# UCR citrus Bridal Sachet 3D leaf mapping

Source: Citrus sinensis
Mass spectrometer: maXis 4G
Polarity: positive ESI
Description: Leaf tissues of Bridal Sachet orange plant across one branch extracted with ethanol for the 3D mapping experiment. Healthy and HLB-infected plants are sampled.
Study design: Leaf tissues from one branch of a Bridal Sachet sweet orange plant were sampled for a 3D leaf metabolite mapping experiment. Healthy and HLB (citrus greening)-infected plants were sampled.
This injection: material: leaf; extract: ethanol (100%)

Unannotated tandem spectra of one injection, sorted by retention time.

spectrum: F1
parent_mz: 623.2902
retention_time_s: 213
peak_mz: [147.1147,163.0599,171.1151,189.1258,207.1378,281.1739,282.1767,299.1847,300.1866,307.2650]
abundance: [5,5,4,4,14,100,20,37,10,4]

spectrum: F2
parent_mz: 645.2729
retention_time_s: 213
peak_mz: [250.0919,279.0709,281.1737,303.1303,483.2188,484.2199,485.2289,642.2693,642.7472,645.2713]
abundance: [5,2,3,2,11,2,3,3,2,100]

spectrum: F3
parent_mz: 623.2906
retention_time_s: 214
peak_mz: [147.1162,171.1156,207.1359,281.1739,282.1783,299.1845,300.1884,305.2456,307.2633,323.2572]
abundance: [5,3,18,100,17,48,10,3,4,4]

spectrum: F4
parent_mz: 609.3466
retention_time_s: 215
peak_mz: [79.0566,121.1025,163.1546,277.2513,289.2527,305.2499,307.2627,308.2601,323.2528,325.2686]
abundance: [30,25,24,34,75,100,80,31,44,40]

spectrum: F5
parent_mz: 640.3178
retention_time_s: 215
peak_mz: [135.1163,147.1203,175.0407,189.1279,207.1404,269.1693,281.1741,282.1746,299.1839,483.2082]
abundance: [9,9,10,15,13,10,100,37,60,10]

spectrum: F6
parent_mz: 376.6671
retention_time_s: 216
peak_mz: [197.0166,293.1595,298.1258,321.1511,353.6774,354.6559,355.1561,356.6615,367.6613,376.6674]
abundance: [6,6,6,5,5,22,12,5,6,100]

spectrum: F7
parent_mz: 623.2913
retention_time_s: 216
peak_mz: [95.0473,127.0452,147.0984,207.0661,281.1734,282.1759,299.1865,305.2498,377.1687,621.2590]
abundance: [14,21,13,17,100,35,43,16,14,15]

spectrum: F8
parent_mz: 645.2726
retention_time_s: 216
peak_mz: [175.0337,177.0558,206.0813,243.1120,285.1176,303.1364,313.1138,483.2234,643.2508,645.2745]
abundance: [17,19,16,15,22,36,15,24,16,100]

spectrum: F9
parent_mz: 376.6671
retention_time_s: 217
peak_mz: [229.1146,238.0621,244.0561,264.1165,324.1748,336.1164,354.6561,355.1521,356.6502,376.6680]
abundance: [10,12,13,16,13,11,31,28,12,100]

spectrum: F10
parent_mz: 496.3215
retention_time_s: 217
peak_mz: [87.0430,103.0759,133.0855,177.1095,232.1296,239.1288,243.1043,370.1961,487.8004,490.2675]
abundance: [23,52,100,23,23,27,22,19,23,33]

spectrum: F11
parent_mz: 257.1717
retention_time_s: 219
peak_mz: [113.0913,122.0598,138.0831,162.0040,169.0507,202.8518,223.0658,237.0670,247.0541,257.1721]
abundance: [9,7,8,6,12,7,8,6,12,100]

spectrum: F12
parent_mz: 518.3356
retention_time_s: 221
peak_mz: [133.0843,134.0885,231.0474,274.0694,395.1851,509.8277,510.3247,512.3029,512.8003,518.3401]
abundance: [16,17,24,100,14,32,24,17,18,36]

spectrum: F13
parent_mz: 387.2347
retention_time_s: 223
peak_mz: [135.1158,236.0876,269.1317,270.1398,331.2070,342.0975,368.1342,371.1941,371.2258,387.2343]
abundance: [1,1,3,2,2,2,2,2,2,100]

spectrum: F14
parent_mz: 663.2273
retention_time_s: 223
peak_mz: [93.0710,105.0710,119.0826,121.0994,149.0955,150.1044,207.0667,353.0863,361.0797,362.0912]
abundance: [14,6,7,23,100,7,5,13,11,5]

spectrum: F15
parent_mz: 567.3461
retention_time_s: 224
peak_mz: [123.1233,127.0358,185.0913,242.1147,249.0584,265.2491,283.2623,327.2104,355.1983,567.3466]
abundance: [12,12,13,14,13,13,20,14,22,100]

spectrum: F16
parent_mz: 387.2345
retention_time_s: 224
peak_mz: [93.0745,118.0923,164.9266,177.0541,192.0511,209.0982,266.1111,269.1347,349.0617,387.2358]
abundance: [2,2,3,6,3,3,2,5,3,100]

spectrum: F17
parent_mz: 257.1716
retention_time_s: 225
peak_mz: [159.0336,177.0044,183.0712,193.1548,221.1532,237.0235,242.0591,257.1714]
abundance: [6,5,6,4,6,4,7,100]

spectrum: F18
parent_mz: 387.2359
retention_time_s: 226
peak_mz: [132.0701,204.9993,217.0781,232.0347,249.1913,269.1362,297.1109,304.7750,335.1756,387.2338]
abundance: [4,4,3,3,3,5,3,4,3,100]

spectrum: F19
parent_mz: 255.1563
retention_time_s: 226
peak_mz: [94.0753,127.0388,128.0617,135.1152,157.9830,212.1275,227.0127,229.0365,237.1064,255.1562]
abundance: [7,7,6,6,10,8,6,6,9,100]

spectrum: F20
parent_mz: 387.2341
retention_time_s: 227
peak_mz: [135.1158,165.0572,177.0559,245.1160,246.0833,250.0824,269.1338,367.0812,385.2904,387.2341]
abundance: [11,10,15,11,10,10,14,13,16,100]

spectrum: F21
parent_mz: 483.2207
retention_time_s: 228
peak_mz: [103.0741,121.1023,173.0691,222.1947,238.0539,283.1562,310.0805,349.1376,413.0937,483.2204]
abundance: [14,12,14,13,14,17,15,14,13,100]

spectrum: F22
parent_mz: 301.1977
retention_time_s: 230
peak_mz: [95.0846,99.0787,117.0687,158.9980,219.0165,230.1412,247.2446,265.1776,267.0951,301.1990]
abundance: [8,4,5,12,6,5,6,5,5,100]

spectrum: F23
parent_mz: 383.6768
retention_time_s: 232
peak_mz: [256.1299,275.1881,313.1242,325.0718,340.1573,360.6835,368.6717,374.6711,375.1765,383.6739]
abundance: [3,2,3,3,2,3,4,8,5,100]

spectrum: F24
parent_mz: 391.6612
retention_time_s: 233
peak_mz: [115.1132,130.0800,217.0573,235.0780,257.1085,334.1600,374.1544,376.6631,382.6541,383.6545]
abundance: [56,54,52,52,60,80,100,86,66,60]

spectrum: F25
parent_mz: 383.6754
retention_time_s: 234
peak_mz: [287.1333,313.1366,330.1630,332.1619,368.6715,369.6827,374.6671,375.1749,375.7325,383.6761]
abundance: [3,2,2,2,4,4,12,6,2,100]

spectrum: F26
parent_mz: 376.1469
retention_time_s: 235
peak_mz: [119.0863,130.0645,131.0683,170.0565,183.0864,205.0745,221.1014,347.7210,367.1362,376.1463]
abundance: [3,20,6,7,4,3,3,3,4,100]

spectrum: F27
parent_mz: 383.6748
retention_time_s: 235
peak_mz: [115.0559,130.0665,258.0356,298.1304,304.1226,326.6687,368.6689,374.6748,375.1675,383.6737]
abundance: [7,17,6,7,7,7,14,28,9,100]

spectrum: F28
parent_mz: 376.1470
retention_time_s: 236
peak_mz: [130.0657,142.0643,170.0657,211.0358,230.1135,231.0715,312.1166,363.1476,365.1063,376.1465]
abundance: [10,3,3,2,3,2,4,4,3,100]

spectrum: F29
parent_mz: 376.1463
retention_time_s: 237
peak_mz: [95.0854,130.0607,148.1075,175.0282,218.0827,311.1099,315.1047,342.1941,355.1115,376.1485]
abundance: [7,8,7,7,9,8,9,7,7,100]

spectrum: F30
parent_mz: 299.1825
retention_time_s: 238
peak_mz: [179.0303,193.0438,226.0258,227.0832,230.8602,263.2420,278.1359,281.1681,290.1350,299.1803]
abundance: [8,9,9,7,8,13,10,7,10,100]
